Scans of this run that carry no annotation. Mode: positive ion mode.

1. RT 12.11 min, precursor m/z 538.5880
282.2730 49
284.2928 178
535.4653 49
536.5756 999
538.5862 150

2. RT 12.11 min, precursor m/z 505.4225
102.0903 81
256.2632 999
257.2714 157
266.2827 82
284.2930 741
285.2951 71
340.3631 97
503.2792 129
505.4206 445

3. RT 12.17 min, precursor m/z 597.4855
263.2360 79
265.2514 74
297.2778 45
299.2535 84
301.2152 54
303.2238 47
313.2778 65
317.2462 50
595.4666 95
597.4848 999

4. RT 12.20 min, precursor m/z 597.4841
297.2777 78
317.2471 46
594.3773 58
595.4640 119
597.4850 999

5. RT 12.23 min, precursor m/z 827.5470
521.2499 78
548.2394 282
549.2465 999
550.2512 225
551.2547 83
648.6306 56
666.6300 94
668.6188 77
824.6495 80
827.5442 158

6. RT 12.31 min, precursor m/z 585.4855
313.2711 18
585.4843 999

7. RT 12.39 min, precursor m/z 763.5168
101.0705 999
102.0730 118
104.1095 47
124.9994 48
184.0728 540
185.0795 81
759.5745 113
760.5732 89
761.5652 48
763.5171 129

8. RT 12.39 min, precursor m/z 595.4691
204.1541 55
281.2521 94
293.2458 51
297.2755 55
313.2720 74
315.2295 88
577.5114 128
592.5096 62
593.5821 132
595.4685 999

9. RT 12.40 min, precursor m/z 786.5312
123.0914 108
124.0866 999
125.0840 173
184.0755 65
236.2383 72
495.2671 64
551.3333 59
663.4575 108
768.6241 70
782.5673 61

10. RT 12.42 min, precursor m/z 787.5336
123.0923 76
124.0871 999
125.0846 131
127.0850 59
224.2375 113
226.0308 58
236.2366 170
588.5687 69
664.4554 107
768.6227 75

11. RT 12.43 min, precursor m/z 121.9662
105.9518 276
121.9663 999

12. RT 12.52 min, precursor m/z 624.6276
284.2938 368
327.2295 234
395.9754 219
606.6171 297
607.6313 288
620.5253 261
621.5334 999
622.0281 596
622.5434 558
624.6241 448

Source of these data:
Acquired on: maXis
Study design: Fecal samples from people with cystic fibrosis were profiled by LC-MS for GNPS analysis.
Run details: run type: standard
Study: CF Fecal study
Keywords: cystic fibrosis, fecal
